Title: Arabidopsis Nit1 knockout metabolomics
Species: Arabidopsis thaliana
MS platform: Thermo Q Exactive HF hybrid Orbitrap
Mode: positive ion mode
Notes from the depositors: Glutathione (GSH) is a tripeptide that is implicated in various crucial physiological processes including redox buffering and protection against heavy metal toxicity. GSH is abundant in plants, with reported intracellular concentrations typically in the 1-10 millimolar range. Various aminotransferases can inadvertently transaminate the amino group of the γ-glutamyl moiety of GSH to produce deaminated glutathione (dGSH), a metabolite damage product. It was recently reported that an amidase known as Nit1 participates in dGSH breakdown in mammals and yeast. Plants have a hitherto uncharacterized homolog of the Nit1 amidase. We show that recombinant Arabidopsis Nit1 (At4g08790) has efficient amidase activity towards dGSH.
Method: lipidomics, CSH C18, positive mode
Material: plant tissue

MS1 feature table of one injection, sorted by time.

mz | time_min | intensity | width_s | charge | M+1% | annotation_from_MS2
297.2792 | 2.40 | 1.3e8 | 3 | 1 | 20 | C19H37O2+
360.3477 | 2.40 | 1.0e7 | 4 | 1 | 26 |
623.4080 | 2.40 | 8.5e6 | 2 | 1 | 45 | C40H56NaO4+
315.2898 | 2.40 | 7.4e6 | 3 | 1 | 21 | C19H39O3+
149.0236 | 2.40 | 6.9e6 | 10 | - | - | C8H5O3+
265.2530 | 2.40 | 6.2e6 | 3 | 1 | 18 |
800.5086 | 2.42 | 9.7e6 | 3 | 1 | 45 | C42H75NO11P+
313.2741 | 2.46 | 8.0e6 | 3 | 1 | 20 | C19H37O3+
654.3331 | 2.51 | 5.0e7 | 3 | 1 | 37 |
682.3646 | 2.51 | 2.4e7 | 3 | 1 | 40 | C34H46F2N9O4+
637.3063 | 2.51 | 1.7e7 | 3 | 1 | 35 |
826.5245 | 2.53 | 1.3e7 | 5 | 1 | 51 |
353.2668 | 2.57 | 4.5e7 | 3 | 1 | 21 |
149.0236 | 2.57 | 7.2e6 | 6 | - | - | C8H5O3+
331.2848 | 2.58 | 1.2e7 | 3 | 1 | 19 |
348.3114 | 2.58 | 8.1e6 | 3 | 1 | 20 | MG 16:0, C19H38O4 [M+NH4]+
638.4403 | 2.59 | 1.3e7 | 3 | 1 | 36 | C32H65NO9P+
149.0236 | 2.62 | 7.9e6 | 11 | - | - | C8H5O3+
601.4260 | 2.63 | 6.1e7 | 3 | 1 | 43 | C40H57O4+
784.4773 | 2.64 | 2.0e7 | 3 | 1 | 45 | C41H71NO11P+
583.4156 | 2.64 | 6.5e6 | 5 | 1 | 51 |
228.1962 | 2.83 | 8.4e6 | 3 | 1 | 14 | C13H26NO2+
431.3850 | 2.83 | 6.9e6 | 3 | 1 | 26 |
149.0236 | 2.83 | 8.6e6 | 5 | - | - | C8H5O3+
379.2825 | 2.87 | 6.2e6 | 3 | 1 | 23 |
601.4262 | 2.87 | 5.3e7 | 3 | 1 | 44 | C40H57O4+
149.0236 | 2.94 | 1.0e7 | 3 | - | - | C8H5O3+
828.5402 | 2.96 | 3.4e7 | 2 | 1 | 49 |
601.4262 | 2.97 | 8.8e7 | 2 | 1 | 43 | C40H57O4+
149.0236 | 2.97 | 1.2e7 | 2 | - | - | C8H5O3+
583.4153 | 2.97 | 7.2e6 | 3 | 1 | 43 |
228.1962 | 2.97 | 1.7e7 | 2 | 1 | 13 | C13H26NO2+
431.3849 | 2.97 | 8.8e6 | 2 | 1 | 28 |
244.1911 | 2.97 | 7.5e6 | 2 | 1 | 15 | C13H26NO3+
226.1805 | 2.97 | 5.9e6 | 2 | 1 | 15 |
367.2825 | 3.00 | 3.1e7 | 2 | 1 | 22 |
786.4929 | 3.03 | 4.0e7 | 2 | 1 | 45 | C41H73NO11P+
808.4752 | 3.03 | 6.8e6 | 2 | 1 | 43 |
785.4824 | 3.05 | 6.6e6 | 2 | - | - |
601.4262 | 3.06 | 5.7e7 | 3 | 1 | 44 | C40H57O4+
149.0236 | 3.09 | 1.7e7 | 7 | - | - | C8H5O3+
455.3351 | 3.10 | 5.9e6 | 2 | 1 | 26 |
585.4312 | 3.11 | 3.8e7 | 2 | 1 | 44 | Antheraxanthin, C40H56O3 [M+H]+
284.2952 | 3.12 | 4.2e7 | 2 | 1 | 19 |
381.3004 | 3.14 | 3.1e7 | 2 | 1 | 25 | C23H41O4+
421.2927 | 3.16 | 1.6e8 | 3 | 1 | 25 |
149.0236 | 3.16 | 1.7e7 | 4 | - | - | C8H5O3+
399.3110 | 3.16 | 1.2e7 | 3 | 1 | 22 | C23H43O5+
416.3375 | 3.17 | 2.9e8 | 2 | 1 | 26 | C23H46NO5+
339.2898 | 3.17 | 2.3e7 | 2 | 1 | 23 | C21H39O3+
444.3688 | 3.17 | 8.4e6 | 3 | 1 | 28 |
804.5402 | 3.18 | 2.7e7 | 2 | 1 | 47 |
601.4262 | 3.20 | 5.6e7 | 3 | 1 | 43 | C40H57O4+
231.1166 | 3.22 | 1.1e7 | 58 | 1 | 11 |
585.4312 | 3.23 | 2.1e7 | 2 | 1 | 45 | Antheraxanthin, C40H56O3 [M+H]+
762.4930 | 3.24 | 1.7e8 | 2 | 1 | 44 |
784.4747 | 3.24 | 2.5e7 | 2 | 1 | 50 |
149.0236 | 3.24 | 2.4e7 | 6 | - | - | C8H5O3+
130.1593 | 3.24 | 1.1e7 | 41 | - | - | C8H20N+
381.2980 | 3.27 | 3.3e8 | 2 | 1 | 23 |
824.5531 | 3.27 | 8.0e6 | 2 | 1 | 53 |
359.3160 | 3.27 | 1.2e8 | 2 | 1 | 23 | C21H43O4+
376.3428 | 3.27 | 1.2e8 | 2 | 1 | 23 | MG 18:0, C21H42O4 [M+NH4]+
739.6073 | 3.27 | 3.4e7 | 2 | 1 | 47 | C42H84NaO8+
341.3055 | 3.27 | 2.5e7 | 2 | 1 | 22 | C21H41O3+
806.5343 | 3.28 | 6.4e6 | 3 | 1 | 46 |
585.4313 | 3.32 | 1.7e7 | 2 | 1 | 44 | C40H57O3+
789.5133 | 3.44 | 7.5e6 | 2 | 1 | 48 |
391.2848 | 3.44 | 5.6e8 | 2 | 1 | 26 |
551.4258 | 3.44 | 5.1e8 | 2 | 1 | 44 |
149.0236 | 3.44 | 9.9e7 | 2 | 1 | 8 | C8H5O3+
568.4278 | 3.44 | 4.2e7 | 3 | - | - |
279.1595 | 3.44 | 3.6e7 | 35 | 1 | 19 |
569.4337 | 3.44 | 2.8e7 | 3 | 1 | 33 | C40H57O2+
613.4261 | 3.44 | 1.8e7 | 2 | 1 | 48 |
567.4206 | 3.44 | 1.5e7 | 2 | - | - |
533.4147 | 3.44 | 6.5e6 | 2 | 1 | 49 |
436.3427 | 3.45 | 1.9e7 | 3 | 1 | 29 |
478.3899 | 3.45 | 1.4e7 | 3 | 1 | 29 |
413.2667 | 3.45 | 1.0e7 | 3 | 1 | 26 |
585.4311 | 3.46 | 8.6e6 | 5 | - | - | Antheraxanthin, C40H56O3 [M+H]+
591.4180 | 3.46 | 6.0e6 | 3 | 1 | 47 |
371.3162 | 3.47 | 1.4e8 | 2 | 1 | 25 | Di(2-ethylhexyl) adipate, C22H42O4 [M+H]+
388.3428 | 3.47 | 4.2e7 | 2 | 1 | 25 | C22H46NO4+
416.3741 | 3.47 | 1.5e7 | 2 | 1 | 24 |
636.4610 | 3.49 | 6.8e6 | 3 | 1 | 37 | C33H67NO8P+
856.5257 | 3.49 | 6.5e7 | 2 | 1 | 50 |
872.5298 | 3.49 | 1.6e7 | 2 | 1 | 53 |
808.5522 | 3.49 | 1.6e7 | 2 | 1 | 46 |
595.4730 | 3.49 | 1.5e7 | 2 | 1 | 42 | C39H63O4+
338.3422 | 3.49 | 1.3e7 | 2 | 1 | 25 |
855.5036 | 3.49 | 6.0e6 | 2 | - | - |
736.5009 | 3.51 | 2.8e7 | 2 | 1 | 45 |
741.4563 | 3.52 | 2.2e7 | 2 | 1 | 44 |
130.1593 | 3.54 | 1.2e7 | 36 | - | - | C8H20N+
772.4896 | 3.54 | 1.1e7 | 2 | 1 | 45 | C42H72NO8P [M+Na]+
750.5081 | 3.55 | 1.4e8 | 2 | 1 | 48 | C42H72NO8P [M+H]+
926.5855 | 3.57 | 1.6e8 | 2 | 1 | 55 |
585.4523 | 3.57 | 1.7e7 | 2 | 1 | 39 | C37H61O5+
931.5402 | 3.58 | 6.9e7 | 4 | 1 | 54 |
790.5242 | 3.59 | 2.3e7 | 2 | 1 | 45 |
448.4002 | 3.59 | 6.4e6 | 4 | 1 | 31 |
149.0236 | 3.60 | 2.1e7 | 3 | - | - | C8H5O3+
186.0584 | 3.60 | 1.1e7 | 42 | - | - |
149.0236 | 3.63 | 1.7e7 | 3 | - | - | C8H5O3+
312.3266 | 3.63 | 1.7e7 | 2 | 1 | 21 |
767.4718 | 3.65 | 1.2e7 | 3 | 1 | 45 |
762.5168 | 3.65 | 5.9e6 | 3 | 1 | 43 |
431.1794 | 3.67 | 3.5e7 | 2 | 1 | 29 |
338.3422 | 3.68 | 6.8e7 | 3 | 1 | 25 | C22H44NO+
750.5165 | 3.68 | 1.4e7 | 2 | 1 | 52 |
360.3243 | 3.68 | 6.6e6 | 2 | 1 | 26 |
755.4718 | 3.69 | 2.2e7 | 2 | 1 | 44 |
149.0236 | 3.69 | 2.3e7 | 3 | - | - | C8H5O3+
850.5972 | 3.69 | 7.4e6 | 3 | 1 | 52 |
764.5242 | 3.71 | 9.9e6 | 4 | 1 | 46 | C43H75NO8P+
429.3733 | 3.72 | 1.5e7 | 3 | 1 | 33 | C29H49O2+
784.5501 | 3.73 | 8.8e6 | 4 | 1 | 51 | C43H79NO9P+
858.5415 | 3.74 | 2.8e7 | 2 | 1 | 51 |
551.4257 | 3.76 | 4.6e7 | 4 | 1 | 43 |
568.4283 | 3.76 | 1.4e7 | 4 | 1 | 45 |
874.5455 | 3.76 | 1.0e7 | 3 | 1 | 52 | PI 36:5, C45H77O13P [M+NH4]+
597.4887 | 3.76 | 9.1e6 | 3 | 1 | 45 | C39H65O4+
377.2844 | 3.77 | 1.0e7 | 3 | 1 | 28 |
743.4719 | 3.78 | 5.0e7 | 3 | 1 | 47 |
738.5167 | 3.78 | 4.4e7 | 2 | 1 | 45 |
419.3160 | 3.78 | 3.4e7 | 7 | 1 | 30 |
149.0236 | 3.78 | 2.4e7 | 9 | - | - | C8H5O3+
808.5501 | 3.78 | 6.9e6 | 3 | 1 | 49 |
383.3677 | 3.78 | 6.6e6 | 3 | 1 | 35 | C28H47+
580.4581 | 3.78 | 6.0e6 | 3 | 1 | 35 |
774.5053 | 3.82 | 7.4e6 | 2 | 1 | 48 | C42H74NO8P [M+Na]+
752.5237 | 3.83 | 1.1e8 | 3 | 1 | 46 | C42H75NO8P+
933.5558 | 3.84 | 4.2e7 | 2 | 1 | 54 |
928.6006 | 3.85 | 4.5e7 | 2 | 1 | 53 |
769.4860 | 3.86 | 5.4e7 | 2 | 1 | 47 |
792.5654 | 3.86 | 1.1e7 | 3 | 1 | 54 |
818.5557 | 3.86 | 9.2e6 | 2 | 1 | 51 |
764.5324 | 3.88 | 3.3e9 | 3 | 1 | 49 |
585.4521 | 3.88 | 4.8e8 | 3 | 1 | 40 | C37H61O5+
307.2270 | 3.88 | 3.6e7 | 3 | 1 | 20 | C19H31O3+
191.1294 | 3.88 | 3.3e7 | 3 | 2 | 12 |
191.1350 | 3.88 | 2.4e7 | 3 | 2 | 12 |
191.3799 | 3.88 | 1.6e7 | 3 | - | - |
747.5047 | 3.88 | 1.5e7 | 3 | 1 | 56 |
191.3855 | 3.88 | 1.1e7 | 3 | - | - |
335.2583 | 3.88 | 4.2e7 | 3 | 1 | 23 | C21H35O3+
567.4415 | 3.88 | 2.5e7 | 3 | 1 | 42 | C37H59O4+
551.4257 | 3.89 | 3.1e7 | 2 | 1 | 39 |
778.5392 | 3.91 | 2.2e9 | 3 | 1 | 48 | C44H76NO8P [M+H]+
194.6312 | 3.91 | 2.4e7 | 3 | 2 | 14 |
194.6369 | 3.91 | 1.6e7 | 3 | 2 | 12 |
194.8818 | 3.91 | 1.1e7 | 3 | - | - |
194.8876 | 3.91 | 7.4e6 | 3 | - | - |
954.6164 | 3.94 | 9.9e8 | 3 | 1 | 57 |
613.4833 | 3.94 | 1.2e8 | 3 | 1 | 42 | C39H65O5+
238.6495 | 3.94 | 1.0e7 | 3 | 2 | 19 |
238.6573 | 3.94 | 6.2e6 | 3 | 2 | 16 |
238.9002 | 3.94 | 5.9e6 | 3 | - | - |
959.5715 | 3.95 | 1.9e7 | 3 | 1 | 55 |
834.5410 | 3.97 | 1.6e8 | 3 | 1 | 49 |
934.6417 | 3.97 | 7.5e6 | 2 | 1 | 66 |
130.1592 | 3.98 | 9.5e6 | 3 | - | - | C8H20N+
740.5241 | 3.99 | 2.0e7 | 3 | 1 | 44 | C41H75NO8P+
594.4736 | 3.99 | 1.2e7 | 3 | - | - |
760.5136 | 3.99 | 4.6e8 | 3 | 1 | 45 |
571.4730 | 3.99 | 3.2e8 | 3 | 1 | 39 | C37H63O4+
743.4872 | 3.99 | 1.1e8 | 3 | 1 | 45 |
788.5455 | 3.99 | 1.0e7 | 4 | 1 | 47 |
397.3834 | 3.99 | 1.0e7 | 3 | 1 | 35 |
848.5811 | 4.01 | 1.0e7 | 3 | 1 | 57 | C48H82NO9P [M+H]+
818.5552 | 4.01 | 1.3e7 | 3 | 1 | 46 |
790.5479 | 4.01 | 6.2e6 | 3 | 1 | 44 |
573.4873 | 4.02 | 9.2e7 | 3 | 1 | 40 |
850.5454 | 4.02 | 7.3e7 | 3 | 1 | 50 | PI 34:3, C43H77O13P [M+NH4]+
833.5189 | 4.02 | 3.4e7 | 3 | 1 | 41 |
736.4927 | 4.03 | 1.4e8 | 2 | 1 | 47 | PE 36:6, C41H70NO8P [M+H]+
766.5388 | 4.03 | 3.5e7 | 3 | 1 | 45 |
784.5496 | 4.03 | 1.7e7 | 3 | 1 | 47 | C43H79NO9P+
734.5215 | 4.03 | 7.0e6 | 2 | 1 | 48 |
728.5239 | 4.05 | 6.2e7 | 2 | 1 | 44 | C40H75NO8P+
904.6007 | 4.06 | 7.1e6 | 2 | 1 | 51 |
279.1594 | 4.07 | 3.2e7 | 16 | - | - |
149.0236 | 4.07 | 2.2e7 | 9 | - | - | C8H5O3+
186.0584 | 4.07 | 1.1e7 | 11 | - | - |
783.5029 | 4.07 | 8.3e6 | 2 | 1 | 50 |
909.5562 | 4.07 | 7.5e6 | 2 | 1 | 52 |
391.2848 | 4.07 | 7.0e6 | 17 | 1 | 29 |
939.5498 | 4.08 | 6.6e6 | 3 | 1 | 74 |
758.4978 | 4.09 | 1.9e7 | 3 | 1 | 45 |
740.5319 | 4.10 | 2.5e7 | 3 | 1 | 44 | C41H75NO8P+
745.4875 | 4.10 | 1.9e7 | 3 | 1 | 46 |
149.0236 | 4.11 | 1.8e7 | 8 | - | - | C8H5O3+
130.1592 | 4.11 | 1.3e7 | 17 | 1 | 10 | C8H20N+
712.4924 | 4.11 | 1.1e7 | 7 | 1 | 42 | C39H71NO8P+
728.5239 | 4.14 | 8.1e7 | 3 | 1 | 45 | C40H75NO8P+
935.5715 | 4.14 | 1.3e7 | 3 | 1 | 53 |
754.5395 | 4.16 | 2.0e8 | 4 | 1 | 47 |
930.6163 | 4.16 | 2.4e7 | 3 | 1 | 53 |
762.5292 | 4.17 | 6.5e7 | 3 | 1 | 44 | PG 34:3, C40H73O10P [M+NH4]+
573.4886 | 4.18 | 6.1e7 | 3 | 1 | 42 |
745.5030 | 4.18 | 1.7e7 | 3 | 1 | 49 | C40H73O10P [M+H]+
794.5791 | 4.18 | 1.6e7 | 3 | 1 | 52 |
309.2428 | 4.19 | 8.2e6 | 2 | 1 | 20 | C19H33O3+
766.5479 | 4.20 | 8.1e8 | 2 | 1 | 48 |
587.4678 | 4.20 | 1.0e8 | 2 | 1 | 44 |
732.5632 | 4.20 | 5.7e7 | 2 | 1 | 47 | C40H77NO10 [M+H]+
771.5022 | 4.20 | 5.2e7 | 3 | 1 | 48 |
570.5101 | 4.20 | 1.4e7 | 2 | 1 | 32 | C34H68NO5+
335.2584 | 4.20 | 1.1e7 | 3 | 1 | 21 | C21H35O3+
569.4573 | 4.20 | 8.6e6 | 2 | 1 | 36 | C37H61O4+
191.6333 | 4.20 | 8.1e6 | 2 | 2 | 13 |
802.5349 | 4.22 | 8.0e6 | 3 | 1 | 45 | C44H78NNaO8P+
780.5555 | 4.23 | 2.7e9 | 4 | 1 | 49 | C44H78NO8P [M+H]+
195.1352 | 4.23 | 2.8e7 | 4 | 2 | 12 |
195.1410 | 4.23 | 1.8e7 | 4 | 2 | 13 |
195.3858 | 4.23 | 1.4e7 | 4 | - | - |
195.3916 | 4.23 | 8.5e6 | 4 | - | - |
474.4160 | 4.24 | 1.5e7 | 3 | 1 | 35 | DG 24:0, C27H52O5 [M+NH4]+
956.6318 | 4.26 | 2.0e8 | 2 | 1 | 58 |
616.4978 | 4.27 | 1.0e7 | 4 | 1 | 19 |
613.4835 | 4.28 | 2.9e8 | 4 | 1 | 44 | C39H64O5 [M+H]+
796.5755 | 4.28 | 1.0e7 | 4 | 1 | 17 |
775.5379 | 4.29 | 1.0e7 | 4 | 1 | 59 |
198.3936 | 4.29 | 7.9e6 | 4 | - | - |
335.2584 | 4.30 | 4.2e7 | 4 | 1 | 24 | C21H35O3+
792.5637 | 4.30 | 2.2e9 | 4 | 1 | 50 |
836.5566 | 4.30 | 4.3e7 | 4 | 1 | 48 |
198.1372 | 4.30 | 2.2e7 | 4 | 2 | 15 |
797.5182 | 4.30 | 2.1e7 | 5 | 1 | 54 |
198.1431 | 4.30 | 1.6e7 | 4 | 2 | 13 |
595.4727 | 4.30 | 1.4e7 | 4 | - | - | C39H63O4+
198.3878 | 4.30 | 1.1e7 | 4 | - | - |
742.5396 | 4.31 | 6.8e7 | 3 | 1 | 45 | C41H76NO8P [M+H]+
820.5952 | 4.31 | 1.4e7 | 5 | 1 | 68 |
762.5292 | 4.32 | 2.8e8 | 3 | 1 | 45 | PG 34:3, C40H73O10P [M+NH4]+
573.4886 | 4.32 | 2.6e8 | 3 | 1 | 39 |
745.5029 | 4.32 | 7.2e7 | 3 | 1 | 48 | C40H74O10P+
850.5974 | 4.32 | 1.2e7 | 3 | 1 | 52 |
575.5040 | 4.35 | 7.8e7 | 3 | 1 | 41 |
835.5346 | 4.35 | 3.0e7 | 3 | 1 | 49 | C43H79O13P [M+H]+
852.5612 | 4.36 | 5.5e7 | 3 | 1 | 48 | PI 34:2, C43H79O13P [M+NH4]+
806.5707 | 4.36 | 3.9e7 | 3 | 1 | 52 | C46H81NO8P+
738.5086 | 4.37 | 3.3e8 | 3 | 1 | 46 | PE 36:5, C41H72NO8P [M+H]+
982.6478 | 4.37 | 2.5e7 | 2 | 1 | 57 |
768.5550 | 4.38 | 3.4e7 | 4 | 1 | 49 |
754.5408 | 4.38 | 2.8e7 | 3 | 1 | 50 | MGDG 33:4, C42H72O10 [M+NH4]+
987.6032 | 4.38 | 7.8e6 | 3 | 1 | 64 |
730.5399 | 4.40 | 4.7e7 | 3 | 1 | 46 | C40H77NO8P+
149.0236 | 4.40 | 1.9e7 | 7 | - | - | C8H5O3+
760.5145 | 4.43 | 1.2e7 | 4 | 1 | 47 | PS 34:2, C40H74NO10P [M+H]+
186.0584 | 4.43 | 1.1e7 | 13 | - | - |
404.7786 | 4.44 | 7.2e6 | 3 | 2 | 49 |
808.5503 | 4.44 | 6.8e6 | 3 | 1 | 50 |
742.5478 | 4.46 | 1.7e7 | 3 | 1 | 45 |
130.1592 | 4.46 | 1.3e7 | 13 | - | - | C8H20N+
747.5036 | 4.46 | 1.3e7 | 3 | 1 | 45 |
149.0236 | 4.46 | 2.1e7 | 4 | 1 | 9 | C8H5O3+
714.5083 | 4.46 | 8.9e6 | 6 | 1 | 43 | C39H73NO8P+
391.2849 | 4.46 | 6.6e6 | 15 | 1 | 29 |
279.1595 | 4.47 | 3.0e7 | 14 | 1 | 18 |
862.5724 | 4.48 | 6.1e6 | 3 | 1 | 55 |
794.5709 | 4.49 | 1.2e7 | 4 | 1 | 51 | C45H80NO8P [M+H]+
846.5870 | 4.49 | 1.0e7 | 3 | 1 | 54 |
602.4789 | 4.49 | 8.5e6 | 3 | 1 | 38 | DG 34:6, C37H60O5 [M+NH4]+
149.0236 | 4.50 | 1.9e7 | 5 | - | - | C8H5O3+
764.5449 | 4.51 | 5.7e7 | 3 | 1 | 46 | PG 34:2, C40H75O10P [M+NH4]+
575.5043 | 4.51 | 5.0e7 | 3 | 1 | 43 |
747.5192 | 4.51 | 1.5e7 | 3 | 1 | 42 | C40H75O10P [M+H]+
773.5180 | 4.54 | 2.3e7 | 2 | 1 | 51 |
796.5958 | 4.54 | 6.2e6 | 2 | 1 | 60 |
742.5481 | 4.55 | 2.6e7 | 2 | 1 | 49 |
768.5623 | 4.55 | 1.6e8 | 3 | 1 | 49 |
589.4836 | 4.55 | 1.8e7 | 3 | 1 | 46 | C37H65O5+
778.5374 | 4.55 | 9.1e6 | 3 | 1 | 39 | C42H78NO8P [M+Na]+
756.5553 | 4.57 | 2.7e9 | 3 | 1 | 47 | C42H78NO8P [M+H]+
189.1353 | 4.57 | 2.8e7 | 3 | 2 | 11 |
189.1407 | 4.57 | 1.9e7 | 3 | - | - |
189.3858 | 4.57 | 1.3e7 | 3 | - | - |
189.3914 | 4.57 | 7.8e6 | 3 | - | - |
932.6317 | 4.59 | 2.5e8 | 4 | 1 | 57 |
591.4991 | 4.59 | 2.7e7 | 3 | - | - |
592.5024 | 4.61 | 1.0e7 | 3 | - | - |
782.5707 | 4.62 | 1.8e9 | 5 | 1 | 48 |
812.5558 | 4.62 | 2.7e7 | 2 | 1 | 46 | SQDG 32:0, C41H78O12S [M+NH4]+
195.6390 | 4.62 | 1.8e7 | 5 | 2 | 13 |
195.6448 | 4.62 | 1.2e7 | 5 | 2 | 12 |
195.8897 | 4.62 | 8.6e6 | 5 | - | - |
958.6473 | 4.64 | 4.5e7 | 4 | 1 | 57 |
826.5955 | 4.64 | 6.3e6 | 3 | 1 | 48 |
335.2584 | 4.65 | 7.4e6 | 7 | 1 | 22 |
794.5788 | 4.66 | 6.7e8 | 3 | 1 | 51 |
549.4885 | 4.66 | 1.6e8 | 3 | 1 | 39 | C35H65O4+
738.5292 | 4.66 | 1.1e8 | 3 | 1 | 43 | PG 32:1, C38H73O10P [M+NH4]+
615.4990 | 4.66 | 8.4e7 | 3 | 1 | 42 | C39H67O5+
721.5026 | 4.66 | 3.4e7 | 3 | 1 | 44 | C38H73O10P [M+H]+
337.2740 | 4.66 | 7.2e6 | 3 | 1 | 22 | C21H37O3+
198.6410 | 4.66 | 6.8e6 | 3 | 2 | 13 |
597.4881 | 4.66 | 6.5e6 | 3 | 1 | 42 |
716.5682 | 4.68 | 1.1e8 | 3 | 1 | 44 | C40H78NO9+
744.5550 | 4.68 | 8.7e7 | 3 | 1 | 45 | C41H78NO8P [M+H]+
799.5336 | 4.68 | 1.9e7 | 4 | 1 | 52 |
554.5151 | 4.68 | 1.7e7 | 2 | 1 | 41 | C34H68NO4+
822.6104 | 4.68 | 1.1e7 | 4 | 1 | 58 |
838.5719 | 4.69 | 1.1e7 | 2 | 1 | 49 |
718.5389 | 4.69 | 7.9e6 | 2 | 1 | 41 |
714.5083 | 4.71 | 4.4e8 | 3 | 1 | 44 | PE 34:3, C39H72NO8P [M+H]+
808.5863 | 4.71 | 5.3e7 | 4 | 1 | 47 |
747.5183 | 4.71 | 1.3e7 | 4 | - | - | C40H76O10P+
764.5446 | 4.72 | 5.1e7 | 4 | 1 | 47 | PG 34:2, C40H75O10P [M+NH4]+
575.5042 | 4.72 | 4.5e7 | 4 | 1 | 40 |
766.5513 | 4.74 | 6.9e6 | 4 | 1 | 20 |
728.5236 | 4.74 | 6.4e6 | 4 | 1 | 47 | C40H75NO8P+
740.5241 | 4.75 | 3.6e8 | 3 | 1 | 45 | PE 36:4, C41H74NO8P [M+H]+
770.5704 | 4.76 | 2.4e7 | 4 | 1 | 46 | C43H80NO8P [M+H]+
149.0236 | 4.78 | 2.0e7 | 10 | - | - | C8H5O3+
820.5947 | 4.78 | 1.3e7 | 3 | 1 | 52 |
784.5489 | 4.78 | 1.6e7 | 3 | 1 | 46 | C43H79NO9P+
392.7784 | 4.78 | 1.1e7 | 3 | 2 | 49 |
399.3627 | 4.78 | 8.5e6 | 3 | 1 | 30 |
825.5499 | 4.79 | 9.1e6 | 3 | 1 | 54 |
391.2848 | 4.79 | 6.9e6 | 19 | - | - |
787.5337 | 4.81 | 7.6e6 | 3 | 1 | 51 |
690.5082 | 4.81 | 6.0e6 | 5 | 1 | 44 | C37H73NO8P+
702.5083 | 4.82 | 8.5e6 | 3 | 1 | 48 | PE 33:2, C38H72NO8P [M+H]+
700.5737 | 4.82 | 6.1e6 | 3 | 1 | 48 |
770.5709 | 4.86 | 8.2e7 | 4 | 1 | 48 | C43H80NO8P [M+H]+
551.5044 | 4.86 | 2.4e7 | 4 | 1 | 37 | C35H67O4+
740.5466 | 4.86 | 1.6e7 | 3 | 1 | 41 |
732.5554 | 4.89 | 9.0e7 | 6 | 1 | 45 |
796.5865 | 4.89 | 2.9e7 | 3 | 1 | 49 | C45H83NO8P+
149.0236 | 4.89 | 2.3e7 | 5 | 1 | 9 | C8H5O3+
186.0584 | 4.89 | 1.1e7 | 12 | - | - |
951.6025 | 4.89 | 9.4e6 | 3 | 1 | 51 |
850.5972 | 4.89 | 9.2e6 | 3 | 1 | 56 |
946.6477 | 4.89 | 9.0e6 | 3 | 1 | 51 |
554.5152 | 4.89 | 6.7e6 | 2 | 1 | 35 |
603.5356 | 4.89 | 6.3e6 | 3 | 1 | 50 | C39H71O4+
577.5198 | 4.92 | 4.8e7 | 3 | 1 | 40 | C37H69O4+
766.5601 | 4.92 | 4.1e7 | 3 | 1 | 46 | PG 34:1, C40H77O10P [M+NH4]+
149.0235 | 4.92 | 1.9e7 | 2 | - | - | C8H5O3+
749.5347 | 4.92 | 1.1e7 | 3 | 1 | 47 | C40H77O10P [M+H]+
130.1592 | 4.93 | 1.4e7 | 17 | - | - | C8H20N+
780.5521 | 4.94 | 1.1e7 | 5 | 1 | 46 | C42H80NO8P [M+Na]+
758.5709 | 4.97 | 2.4e9 | 4 | 1 | 47 | C42H81NO8P+
189.6391 | 4.97 | 2.6e7 | 4 | - | - |
189.6446 | 4.97 | 1.7e7 | 4 | - | - |
189.8897 | 4.97 | 1.2e7 | 4 | - | - |
189.8952 | 4.97 | 7.7e6 | 4 | - | - |
337.2741 | 4.98 | 8.5e6 | 3 | 1 | 23 | C21H37O3+
934.6474 | 4.99 | 1.5e8 | 4 | 1 | 54 |
630.5098 | 4.99 | 1.7e7 | 3 | 1 | 48 | DG 36:6, C39H64O5 [M+NH4]+
313.2740 | 4.99 | 1.0e7 | 6 | 1 | 22 | C19H37O3+
717.5916 | 4.99 | 9.5e6 | 4 | - | - |
788.5448 | 5.00 | 9.2e6 | 3 | 1 | 49 | PS 36:2, C42H78NO10P [M+H]+
690.5082 | 5.00 | 7.0e6 | 7 | 1 | 38 |
575.5044 | 5.00 | 6.8e6 | 4 | 1 | 34 | C37H67O4+
939.6027 | 5.01 | 7.4e6 | 3 | 1 | 61 |
728.5238 | 5.03 | 6.6e6 | 3 | 1 | 53 |
808.5474 | 5.03 | 5.8e6 | 3 | 1 | 42 |
784.5864 | 5.03 | 6.4e8 | 3 | 1 | 51 |
770.5790 | 5.03 | 2.4e8 | 3 | 1 | 51 |
591.4990 | 5.03 | 3.2e7 | 3 | 1 | 40 |
775.5344 | 5.03 | 3.1e7 | 4 | 1 | 48 |
149.0235 | 5.03 | 1.7e7 | 3 | - | - | C8H5O3+
874.6182 | 5.03 | 1.3e7 | 3 | 1 | 55 |
196.1430 | 5.03 | 6.7e6 | 3 | 2 | 12 |
413.3783 | 5.05 | 2.7e7 | 4 | 1 | 32 |
796.5947 | 5.08 | 1.3e8 | 5 | 1 | 50 |
801.5500 | 5.08 | 4.5e7 | 3 | 1 | 50 |
617.5149 | 5.08 | 1.6e7 | 4 | 1 | 44 | C39H69O5+
810.6023 | 5.12 | 3.1e7 | 3 | 1 | 53 | C46H84NO8P [M+H]+
746.5708 | 5.14 | 1.2e7 | 3 | 1 | 46 |
716.5244 | 5.15 | 6.7e8 | 3 | 1 | 43 | PE 34:2, C39H74NO8P [M+H]+
732.5548 | 5.15 | 8.4e6 | 3 | 1 | 49 |
179.1276 | 5.15 | 7.0e6 | 3 | 2 | 12 |
730.5395 | 5.15 | 6.7e6 | 3 | 1 | 41 | C40H77NO8P+
784.5870 | 5.16 | 8.5e8 | 4 | 1 | 50 |
196.1431 | 5.16 | 9.1e6 | 4 | 2 | 13 |
923.5184 | 5.16 | 6.3e6 | 4 | 1 | 64 |
960.6635 | 5.19 | 5.6e7 | 2 | 1 | 57 |
840.5879 | 5.19 | 6.2e6 | 3 | 1 | 49 | SQDG 34:0, C43H82O12S [M+NH4]+
742.5398 | 5.19 | 7.4e7 | 3 | 1 | 47 | PE 36:3, C41H76NO8P [M+H]+
965.6189 | 5.19 | 1.6e7 | 3 | 1 | 63 |
445.3683 | 5.19 | 1.0e7 | 3 | 1 | 35 | C29H49O3+
814.5608 | 5.19 | 7.4e6 | 2 | 1 | 50 |
822.6105 | 5.19 | 5.9e6 | 3 | 1 | 51 |
907.5240 | 5.23 | 3.1e8 | 5 | 1 | 74 |
430.3807 | 5.23 | 2.9e7 | 4 | 1 | 29 |
149.0236 | 5.23 | 2.4e7 | 7 | - | - | C8H5O3+
577.5199 | 5.23 | 1.5e7 | 5 | 1 | 43 | C37H69O4+
766.5606 | 5.23 | 1.2e7 | 4 | 1 | 47 | PG 34:1, C40H77O10P [M+NH4]+
919.5591 | 5.23 | 8.8e6 | 5 | 1 | 65 |
885.5546 | 5.23 | 6.9e6 | 7 | 1 | 64 |
429.3733 | 5.23 | 1.3e7 | 4 | - | - |
149.0236 | 5.27 | 2.4e7 | 6 | - | - | C8H5O3+
772.5864 | 5.29 | 4.2e7 | 4 | 1 | 49 | C43H82NO8P [M+H]+
929.5051 | 5.29 | 8.4e6 | 3 | 1 | 74 |
392.7786 | 5.29 | 6.2e6 | 3 | 2 | 44 |
397.3835 | 5.30 | 1.5e7 | 2 | 1 | 30 |
